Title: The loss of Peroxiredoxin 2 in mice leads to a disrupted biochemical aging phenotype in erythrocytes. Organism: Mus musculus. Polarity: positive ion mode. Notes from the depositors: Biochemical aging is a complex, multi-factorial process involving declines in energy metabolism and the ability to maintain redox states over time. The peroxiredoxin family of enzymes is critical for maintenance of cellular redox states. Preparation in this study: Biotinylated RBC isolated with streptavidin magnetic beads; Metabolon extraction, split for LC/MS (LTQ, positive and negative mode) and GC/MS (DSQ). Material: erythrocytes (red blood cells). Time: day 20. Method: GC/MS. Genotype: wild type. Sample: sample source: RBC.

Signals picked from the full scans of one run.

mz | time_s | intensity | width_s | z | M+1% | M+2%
71.4 | 264 | 6.5e4 | 2 | - | - | -
100.9 | 264 | 6.0e4 | 1 | - | - | -
206.4 | 265 | 9.5e4 | 3 | - | - | -
146.4 | 265 | 1.6e5 | 2 | - | - | -
205.3 | 265 | 9.2e4 | 2 | - | - | -
189.2 | 265 | 7.1e4 | 6 | - | - | -
222.1 | 265 | 2.0e5 | 1 | - | - | -
223.2 | 265 | 1.5e5 | 1 | - | - | -
131.1 | 265 | 9.5e4 | 2 | - | - | -
103.0 | 265 | 9.2e4 | 1 | - | - | -
220.3 | 266 | 7.3e4 | 1 | - | - | -
170.0 | 266 | 7.0e4 | 2 | - | - | -
84.0 | 267 | 6.7e4 | 2 | - | - | -
52.1 | 267 | 6.5e4 | 1 | - | - | -
149.2 | 268 | 1.4e5 | 1 | 1 | 20 | -
242.1 | 268 | 1.1e5 | 1 | 1 | 27 | -
56.1 | 268 | 1.1e5 | 2 | - | - | -
79.0 | 268 | 7.0e4 | 1 | - | - | -
145.3 | 268 | 6.9e4 | 2 | - | - | -
146.4 | 268 | 2.5e5 | 1 | - | - | -
100.1 | 268 | 1.3e5 | 1 | - | - | -
59.1 | 268 | 1.2e5 | 2 | - | - | -
272.2 | 268 | 1.2e5 | 1 | 1 | 18 | -
104.1 | 268 | 1.1e5 | 1 | - | - | -
58.1 | 268 | 1.0e5 | 1 | - | - | -
102.3 | 268 | 8.1e4 | 1 | - | - | -
187.5 | 268 | 6.9e4 | 2 | - | - | -
267.1 | 268 | 6.4e4 | 3 | - | - | -
144.4 | 268 | 6.0e4 | 2 | - | - | -
318.1 | 268 | 2.1e5 | 1 | 1 | 33 | 14
191.4 | 268 | 1.8e5 | 3 | - | - | -
226.2 | 268 | 1.4e5 | 1 | - | - | -
151.2 | 268 | 8.6e4 | 2 | - | - | -
190.2 | 268 | 7.6e4 | 2 | - | - | -
55.1 | 268 | 7.1e4 | 2 | - | - | -
191.1 | 268 | 1.2e5 | 5 | - | - | -
105.1 | 268 | 7.4e4 | 3 | - | - | -
93.1 | 268 | 6.5e4 | 1 | - | - | -
189.5 | 269 | 8.3e4 | 2 | - | - | -
131.1 | 270 | 1.0e5 | 3 | - | - | -
102.2 | 270 | 9.2e4 | 2 | - | - | -
132.1 | 270 | 1.3e5 | 1 | - | - | -
95.8 | 270 | 8.0e4 | 2 | - | - | -
66.1 | 270 | 1.0e5 | 1 | - | - | -
58.1 | 270 | 9.7e4 | 2 | - | - | -
70.0 | 270 | 9.5e4 | 5 | - | - | -
92.9 | 270 | 6.1e4 | 1 | - | - | -
146.0 | 271 | 7.4e4 | 2 | - | - | -
267.1 | 271 | 6.7e4 | 3 | - | - | -
268.0 | 271 | 6.2e4 | 2 | - | - | -
78.1 | 271 | 9.4e4 | 1 | - | - | -
281.3 | 272 | 8.8e4 | 2 | - | - | -
71.3 | 272 | 8.9e4 | 1 | - | - | -
146.4 | 272 | 1.3e5 | 2 | - | - | -
120.0 | 272 | 1.0e5 | 3 | - | - | -
116.1 | 273 | 7.0e4 | 5 | - | - | -
190.1 | 273 | 7.7e4 | 1 | - | - | -
84.0 | 273 | 6.7e4 | 3 | - | - | -
170.3 | 274 | 6.5e4 | 2 | - | - | -
267.1 | 274 | 5.9e4 | 3 | - | - | -
193.1 | 275 | 9.4e4 | 3 | - | - | -
146.0 | 275 | 7.0e4 | 2 | - | - | -
282.2 | 276 | 7.2e4 | 1 | - | - | -
130.1 | 276 | 1.6e5 | 1 | - | - | -
78.0 | 276 | 6.5e4 | 1 | - | - | -
341.0 | 276 | 6.0e4 | 2 | - | - | -
70.1 | 277 | 8.7e4 | 1 | - | - | -
55.0 | 277 | 6.7e4 | 1 | - | - | -
146.4 | 277 | 1.0e5 | 1 | - | - | -
209.2 | 278 | 1.1e5 | 1 | - | - | -
280.7 | 278 | 9.1e4 | 1 | - | - | -
133.0 | 279 | 1.5e5 | 1 | 1 | 8 | -
189.9 | 279 | 1.0e5 | 1 | - | - | -
190.2 | 279 | 9.0e4 | 2 | - | - | -
119.3 | 280 | 7.5e4 | 2 | - | - | -
78.1 | 280 | 8.0e4 | 2 | - | - | -
355.1 | 280 | 6.2e4 | 1 | - | - | -
170.0 | 281 | 7.2e4 | 1 | - | - | -
142.2 | 281 | 2.3e5 | 1 | - | - | -
141.1 | 281 | 9.2e4 | 1 | - | - | -
203.3 | 282 | 2.7e5 | 1 | 1 | 22 | 17
101.0 | 282 | 2.6e5 | 1 | - | - | -
57.1 | 282 | 1.6e5 | 1 | - | - | -
103.2 | 282 | 1.3e5 | 1 | - | - | -
89.2 | 282 | 7.3e4 | 1 | - | - | -
117.2 | 282 | 7.1e4 | 1 | - | - | -
116.0 | 282 | 1.9e5 | 2 | - | - | -
61.2 | 282 | 1.0e5 | 2 | - | - | -
186.9 | 282 | 7.2e4 | 1 | - | - | -
102.1 | 282 | 6.9e4 | 1 | - | - | -
145.5 | 282 | 7.1e4 | 2 | - | - | -
145.9 | 283 | 6.6e4 | 2 | - | - | -
148.9 | 283 | 1.1e5 | 2 | - | - | -
51.2 | 283 | 7.8e4 | 2 | - | - | -
270.2 | 284 | 2.3e5 | 1 | - | - | -
269.3 | 284 | 2.2e5 | 1 | - | - | -
169.2 | 284 | 1.5e5 | 2 | - | - | -
68.4 | 284 | 1.3e5 | 3 | - | - | -
112.1 | 284 | 1.0e5 | 2 | - | - | -
111.2 | 284 | 8.6e4 | 1 | - | - | -
106.0 | 284 | 8.6e4 | 1 | - | - | -
195.0 | 284 | 8.0e4 | 2 | - | - | -
194.3 | 284 | 7.8e4 | 1 | - | - | -
271.1 | 284 | 7.6e4 | 1 | - | - | -
125.5 | 284 | 6.8e4 | 2 | - | - | -
67.0 | 284 | 6.5e4 | 2 | - | - | -
131.1 | 284 | 2.7e5 | 1 | - | - | -
107.0 | 284 | 2.6e5 | 1 | 1 | 15 | -
196.0 | 284 | 2.6e5 | 1 | - | - | -
81.1 | 284 | 2.5e5 | 1 | - | - | -
104.1 | 284 | 1.6e5 | 2 | - | - | -
53.2 | 284 | 1.6e5 | 1 | - | - | -
96.4 | 284 | 1.5e5 | 1 | - | - | -
119.1 | 284 | 1.4e5 | 2 | - | - | -
126.0 | 284 | 1.3e5 | 2 | - | - | -
97.2 | 284 | 1.2e5 | 2 | - | - | -
68.0 | 284 | 1.2e5 | 2 | - | - | -
62.2 | 284 | 1.2e5 | 1 | - | - | -
90.1 | 284 | 1.1e5 | 1 | - | - | -
135.2 | 284 | 1.1e5 | 1 | 1 | 14 | -
64.1 | 284 | 1.1e5 | 1 | - | - | -
61.1 | 284 | 9.6e4 | 2 | - | - | -
132.0 | 284 | 9.5e4 | 2 | - | - | -
185.4 | 284 | 9.4e4 | 2 | - | - | -
206.2 | 284 | 8.6e4 | 9 | - | - | -
268.2 | 284 | 8.6e4 | 2 | - | - | -
98.2 | 284 | 8.4e4 | 1 | - | - | -
80.2 | 284 | 8.4e4 | 2 | - | - | -
133.9 | 284 | 7.9e4 | 2 | - | - | -
89.2 | 284 | 7.8e4 | 2 | - | - | -
241.3 | 284 | 7.5e4 | 1 | - | - | -
105.1 | 284 | 6.9e4 | 1 | - | - | -
50.4 | 284 | 2.1e5 | 1 | - | - | -
145.1 | 284 | 1.3e5 | 2 | - | - | -
91.1 | 284 | 1.0e5 | 1 | - | - | -
60.1 | 284 | 1.0e5 | 2 | - | - | -
52.2 | 285 | 7.0e4 | 3 | - | - | -
114.1 | 285 | 1.4e5 | 1 | - | - | -
103.1 | 285 | 1.2e5 | 2 | - | - | -
102.2 | 285 | 8.3e4 | 1 | - | - | -
191.2 | 285 | 1.8e5 | 1 | - | - | -
101.2 | 285 | 1.3e5 | 1 | - | - | -
133.1 | 285 | 1.3e5 | 2 | - | - | -
218.3 | 285 | 1.1e5 | 1 | - | - | -
94.1 | 285 | 8.0e4 | 2 | - | - | -
52.9 | 285 | 6.7e4 | 3 | - | - | -
341.1 | 285 | 5.9e4 | 2 | - | - | -
145.7 | 285 | 9.9e4 | 2 | - | - | -
102.9 | 285 | 9.9e4 | 3 | - | - | -
162.8 | 286 | 6.2e4 | 2 | - | - | -
169.7 | 286 | 2.0e5 | 1 | - | - | -
68.1 | 286 | 2.3e5 | 1 | - | - | -
187.5 | 286 | 1.2e5 | 1 | - | - | -
96.0 | 287 | 1.8e5 | 3 | - | - | -
184.2 | 287 | 6.1e4 | 1 | - | - | -
96.3 | 287 | 8.1e4 | 3 | - | - | -
267.4 | 287 | 8.9e4 | 1 | - | - | -
146.4 | 288 | 8.1e4 | 3 | - | - | -
205.3 | 288 | 6.4e4 | 1 | - | - | -
146.1 | 289 | 9.3e4 | 1 | - | - | -
86.1 | 290 | 8.9e4 | 2 | - | - | -
355.2 | 290 | 6.0e4 | 2 | - | - | -
83.9 | 291 | 6.5e4 | 3 | - | - | -
57.1 | 291 | 2.0e5 | 1 | - | - | -
187.6 | 291 | 1.3e5 | 4 | - | - | -
58.2 | 291 | 1.2e5 | 2 | - | - | -
97.2 | 291 | 8.4e4 | 2 | - | - | -
91.0 | 291 | 2.8e5 | 1 | 1 | 9 | -
54.2 | 291 | 2.5e5 | 2 | - | - | -
89.1 | 291 | 2.5e5 | 1 | - | - | -
56.1 | 291 | 2.1e5 | 1 | - | - | -
61.1 | 291 | 1.6e5 | 2 | 1 | 11 | -
66.1 | 291 | 1.6e5 | 2 | - | - | -
80.2 | 291 | 1.3e5 | 1 | - | - | -
71.0 | 291 | 1.2e5 | 1 | - | - | -
149.2 | 291 | 1.1e5 | 3 | 1 | 11 | -
53.2 | 291 | 9.9e4 | 2 | - | - | -
60.1 | 291 | 6.9e4 | 1 | - | - | -
267.1 | 291 | 1.5e5 | 3 | - | - | -
79.1 | 291 | 1.5e5 | 2 | - | - | -
154.1 | 292 | 1.3e5 | 1 | - | - | -
191.0 | 292 | 9.6e4 | 8 | - | - | -
169.3 | 292 | 9.0e4 | 2 | - | - | -
280.7 | 292 | 8.5e4 | 1 | - | - | -
96.1 | 292 | 7.6e4 | 4 | - | - | -
203.4 | 293 | 2.1e5 | 1 | - | - | -
71.0 | 293 | 1.0e5 | 2 | - | - | -
100.3 | 293 | 8.2e4 | 2 | - | - | -
141.7 | 293 | 8.1e4 | 2 | - | - | -
116.2 | 293 | 6.8e4 | 2 | - | - | -
87.0 | 293 | 6.7e4 | 2 | - | - | -
117.1 | 293 | 6.2e4 | 1 | - | - | -
56.1 | 293 | 2.4e5 | 1 | - | - | -
101.0 | 293 | 2.1e5 | 1 | - | - | -
141.1 | 293 | 1.2e5 | 1 | - | - | -
202.9 | 293 | 1.2e5 | 1 | - | - | -
193.1 | 294 | 8.0e4 | 7 | - | - | -
191.1 | 294 | 7.8e4 | 3 | - | - | -
131.1 | 295 | 1.2e5 | 2 | - | - | -
282.0 | 295 | 6.9e4 | 1 | - | - | -
176.2 | 295 | 1.9e5 | 1 | - | - | -
101.1 | 295 | 1.2e5 | 2 | - | - | -
70.0 | 295 | 1.1e5 | 1 | - | - | -
80.8 | 295 | 1.1e5 | 1 | - | - | -
133.1 | 295 | 1.1e5 | 3 | - | - | -
209.1 | 295 | 9.9e4 | 3 | - | - | -
204.2 | 295 | 2.0e5 | 1 | - | - | -
66.1 | 295 | 1.7e5 | 2 | - | - | -
145.9 | 295 | 1.7e5 | 2 | - | - | -
205.2 | 295 | 1.0e5 | 2 | - | - | -
86.1 | 295 | 8.4e4 | 1 | - | - | -
80.1 | 295 | 6.6e4 | 1 | - | - | -
58.0 | 295 | 1.1e5 | 2 | - | - | -
191.2 | 296 | 8.7e4 | 2 | - | - | -
100.1 | 296 | 1.2e5 | 2 | - | - | -
115.1 | 296 | 6.9e4 | 1 | - | - | -
71.8 | 297 | 1.2e5 | 1 | - | - | -
206.3 | 297 | 1.1e5 | 1 | - | - | -
87.2 | 297 | 6.6e4 | 2 | - | - | -
170.1 | 298 | 7.0e4 | 2 | - | - | -
66.1 | 299 | 8.8e4 | 2 | - | - | -
93.2 | 299 | 7.6e4 | 1 | - | - | -
282.1 | 300 | 6.7e4 | 2 | - | - | -
129.7 | 300 | 2.0e5 | 2 | - | - | -
59.0 | 301 | 1.5e5 | 2 | - | - | -
131.1 | 301 | 1.5e5 | 2 | - | - | -
189.2 | 301 | 1.4e5 | 1 | - | - | -
144.4 | 301 | 1.1e5 | 2 | - | - | -
187.4 | 301 | 8.9e4 | 2 | - | - | -
116.9 | 301 | 7.9e4 | 1 | - | - | -
144.2 | 301 | 1.9e5 | 2 | - | - | -
56.1 | 301 | 1.2e5 | 2 | - | - | -
175.1 | 301 | 8.2e4 | 1 | - | - | -
58.1 | 301 | 7.6e4 | 3 | - | - | -
145.3 | 301 | 7.3e4 | 2 | - | - | -
190.2 | 301 | 6.8e4 | 4 | - | - | -
117.2 | 301 | 6.4e4 | 2 | - | - | -
55.1 | 301 | 6.7e4 | 3 | - | - | -
59.3 | 302 | 7.9e4 | 3 | - | - | -
119.4 | 302 | 6.0e4 | 2 | - | - | -
267.1 | 302 | 1.8e5 | 2 | - | - | -
355.1 | 302 | 1.3e5 | 1 | 1 | 26 | 26
119.8 | 302 | 5.9e4 | 5 | - | - | -
193.1 | 302 | 8.5e4 | 4 | - | - | -
266.6 | 303 | 6.9e4 | 2 | - | - | -
120.1 | 304 | 8.5e4 | 3 | - | - | -
281.2 | 304 | 1.6e5 | 14 | - | - | -
96.2 | 304 | 7.4e4 | 1 | - | - | -
66.1 | 304 | 7.2e4 | 4 | - | - | -
186.2 | 305 | 1.3e5 | 1 | - | - | -
170.2 | 305 | 6.0e4 | 3 | - | - | -
116.2 | 305 | 1.4e5 | 1 | 1 | 10 | -
100.0 | 305 | 1.1e5 | 1 | - | - | -
55.1 | 305 | 6.6e4 | 3 | - | - | -
115.4 | 305 | 6.6e4 | 1 | - | - | -
86.1 | 306 | 2.5e5 | 1 | - | - | -
146.1 | 306 | 1.8e5 | 1 | - | - | -
68.5 | 306 | 9.1e4 | 2 | - | - | -
84.1 | 306 | 7.7e4 | 1 | - | - | -
69.0 | 306 | 2.0e5 | 2 | - | - | -
231.3 | 306 | 1.9e5 | 2 | - | - | -
59.1 | 306 | 1.5e5 | 3 | - | - | -
216.3 | 306 | 1.4e5 | 1 | 1 | 22 | 16
56.1 | 306 | 8.2e4 | 3 | - | - | -
232.3 | 306 | 7.5e4 | 2 | - | - | -
148.1 | 306 | 2.4e5 | 2 | - | - | -
133.1 | 306 | 1.5e5 | 1 | - | - | -
149.2 | 306 | 1.1e5 | 3 | - | - | -
70.1 | 306 | 6.8e4 | 4 | - | - | -
187.4 | 306 | 6.3e4 | 2 | - | - | -
52.0 | 307 | 6.5e4 | 2 | - | - | -
267.1 | 307 | 1.6e5 | 2 | 1 | 21 | -
190.4 | 307 | 7.2e4 | 4 | - | - | -
204.2 | 308 | 1.2e5 | 1 | - | - | -
206.2 | 308 | 8.3e4 | 4 | - | - | -
189.9 | 308 | 7.1e4 | 1 | - | - | -
146.5 | 308 | 1.5e5 | 4 | - | - | -
76.5 | 309 | 1.2e5 | 1 | - | - | -
100.0 | 309 | 7.1e4 | 1 | - | - | -
96.1 | 309 | 7.0e4 | 3 | - | - | -
209.1 | 310 | 1.2e5 | 3 | - | - | -
170.1 | 311 | 8.3e4 | 1 | - | - | -
72.2 | 311 | 2.5e5 | 6 | - | - | -
71.2 | 311 | 7.5e4 | 2 | - | - | -
189.1 | 312 | 7.5e4 | 1 | - | - | -
115.1 | 312 | 6.4e4 | 2 | - | - | -
78.1 | 313 | 7.7e4 | 2 | - | - | -
133.2 | 313 | 7.6e4 | 2 | - | - | -
280.8 | 313 | 7.3e4 | 3 | - | - | -
99.9 | 313 | 1.9e5 | 1 | - | - | -
241.9 | 313 | 1.9e5 | 1 | - | - | -
66.0 | 313 | 7.6e4 | 2 | - | - | -
241.1 | 313 | 6.2e4 | 1 | - | - | -
242.3 | 313 | 1.2e5 | 1 | - | - | -
58.1 | 313 | 6.3e4 | 2 | - | - | -
96.1 | 314 | 8.1e4 | 2 | - | - | -
191.1 | 315 | 1.7e5 | 2 | - | - | -
117.1 | 315 | 1.2e5 | 1 | - | - | -
145.3 | 315 | 6.8e4 | 1 | - | - | -
87.8 | 315 | 7.2e4 | 1 | - | - | -
68.6 | 316 | 8.0e4 | 2 | - | - | -
179.4 | 317 | 8.4e4 | 1 | - | - | -
151.1 | 317 | 6.9e4 | 1 | - | - | -
170.2 | 317 | 6.0e4 | 1 | - | - | -
130.8 | 317 | 9.2e4 | 2 | - | - | -
190.2 | 317 | 6.3e4 | 2 | - | - | -
206.2 | 318 | 7.8e4 | 3 | - | - | -
96.2 | 318 | 7.1e4 | 2 | - | - | -
280.7 | 318 | 1.1e5 | 2 | - | - | -
100.1 | 318 | 7.3e4 | 3 | - | - | -
58.1 | 318 | 8.4e4 | 4 | - | - | -
265.1 | 318 | 7.1e4 | 2 | - | - | -
205.3 | 318 | 6.1e4 | 2 | - | - | -
84.1 | 319 | 2.0e5 | 2 | - | - | -
149.1 | 319 | 2.5e5 | 2 | 1 | 11 | -
69.1 | 319 | 2.2e5 | 2 | - | - | -
216.2 | 319 | 1.7e5 | 1 | 1 | 18 | -
114.1 | 319 | 1.6e5 | 2 | - | - | -
57.1 | 319 | 1.4e5 | 2 | - | - | -
104.3 | 319 | 1.4e5 | 2 | - | - | -
66.0 | 319 | 9.8e4 | 2 | - | - | -
55.2 | 319 | 9.7e4 | 2 | - | - | -
115.0 | 319 | 8.2e4 | 2 | - | - | -
106.3 | 319 | 6.9e4 | 1 | - | - | -
86.1 | 319 | 6.0e4 | 2 | - | - | -
88.0 | 319 | 6.0e4 | 2 | - | - | -
89.1 | 319 | 1.7e5 | 1 | - | - | -
103.1 | 319 | 1.7e5 | 1 | - | - | -
51.1 | 319 | 1.6e5 | 1 | - | - | -
59.1 | 319 | 1.3e5 | 2 | - | - | -
79.0 | 319 | 1.2e5 | 2 | - | - | -
120.1 | 319 | 1.1e5 | 2 | - | - | -
70.1 | 319 | 9.0e4 | 2 | - | - | -
63.1 | 319 | 8.2e4 | 1 | - | - | -
56.1 | 319 | 8.1e4 | 2 | - | - | -
131.1 | 319 | 8.0e4 | 2 | - | - | -
105.9 | 319 | 7.9e4 | 1 | - | - | -
104.0 | 319 | 7.6e4 | 2 | - | - | -
52.1 | 319 | 6.1e4 | 1 | - | - | -
231.1 | 319 | 6.0e4 | 1 | - | - | -
146.3 | 319 | 2.1e5 | 2 | - | - | -
116.9 | 319 | 1.2e5 | 2 | - | - | -
79.3 | 319 | 9.0e4 | 1 | - | - | -
145.4 | 319 | 8.4e4 | 2 | - | - | -
119.0 | 319 | 8.0e4 | 2 | - | - | -
68.1 | 319 | 5.9e4 | 2 | - | - | -
130.5 | 321 | 6.7e4 | 1 | - | - | -
68.8 | 322 | 1.1e5 | 3 | - | - | -
202.2 | 322 | 1.6e5 | 1 | - | - | -
132.6 | 322 | 7.7e4 | 2 | - | - | -
143.3 | 322 | 6.0e4 | 2 | - | - | -
188.2 | 322 | 2.6e5 | 2 | - | - | -
146.2 | 322 | 1.4e5 | 2 | - | - | -
145.3 | 322 | 9.9e4 | 2 | - | - | -
116.4 | 322 | 5.9e4 | 2 | - | - | -
144.2 | 323 | 2.1e5 | 2 | - | - | -
187.7 | 323 | 9.4e4 | 1 | - | - | -
163.1 | 323 | 7.8e4 | 2 | - | - | -
211.1 | 323 | 8.0e4 | 2 | 1 | 15 | 23
195.1 | 323 | 5.9e4 | 2 | - | - | -
242.2 | 324 | 9.9e4 | 1 | - | - | -
276.2 | 325 | 1.2e5 | 2 | - | - | -
146.1 | 325 | 2.5e5 | 2 | - | - | -
171.1 | 325 | 2.5e5 | 1 | - | - | -
245.1 | 325 | 1.9e5 | 1 | - | - | -
133.1 | 325 | 1.8e5 | 2 | 1 | 14 | 17
130.1 | 325 | 1.8e5 | 1 | - | - | -
205.2 | 325 | 1.8e5 | 1 | - | - | -
209.1 | 325 | 1.6e5 | 2 | - | - | -
76.0 | 325 | 1.5e5 | 3 | - | - | -
174.2 | 325 | 1.3e5 | 1 | - | - | -
145.1 | 325 | 1.2e5 | 2 | - | - | -
252.1 | 325 | 1.2e5 | 1 | - | - | -
155.2 | 325 | 1.1e5 | 1 | 1 | 19 | -
246.2 | 325 | 1.0e5 | 1 | - | - | -
129.2 | 325 | 8.5e4 | 2 | - | - | -
204.5 | 325 | 6.7e4 | 1 | - | - | -
158.2 | 325 | 6.5e4 | 2 | - | - | -
233.1 | 325 | 6.4e4 | 2 | - | - | -
219.0 | 325 | 6.2e4 | 1 | - | - | -
150.1 | 325 | 5.9e4 | 1 | - | - | -
232.2 | 325 | 1.9e5 | 1 | - | - | -
208.1 | 325 | 1.9e5 | 2 | - | - | -
220.2 | 325 | 1.6e5 | 1 | - | - | -
131.0 | 325 | 1.6e5 | 2 | - | - | -
191.1 | 325 | 1.5e5 | 2 | - | - | -
168.1 | 325 | 1.3e5 | 1 | - | - | -
206.3 | 325 | 1.2e5 | 4 | - | - | -
100.1 | 325 | 1.2e5 | 1 | - | - | -
59.1 | 325 | 1.2e5 | 2 | - | - | -
117.1 | 325 | 9.9e4 | 2 | - | - | -
189.1 | 325 | 9.9e4 | 1 | - | - | -
247.3 | 325 | 9.6e4 | 2 | - | - | -
170.2 | 325 | 8.1e4 | 2 | - | - | -
116.0 | 325 | 7.9e4 | 2 | - | - | -
224.3 | 325 | 7.9e4 | 2 | - | - | -
85.1 | 325 | 6.4e4 | 1 | - | - | -
132.3 | 325 | 6.4e4 | 2 | - | - | -
193.1 | 326 | 8.8e4 | 2 | - | - | -
190.2 | 326 | 8.7e4 | 1 | - | - | -
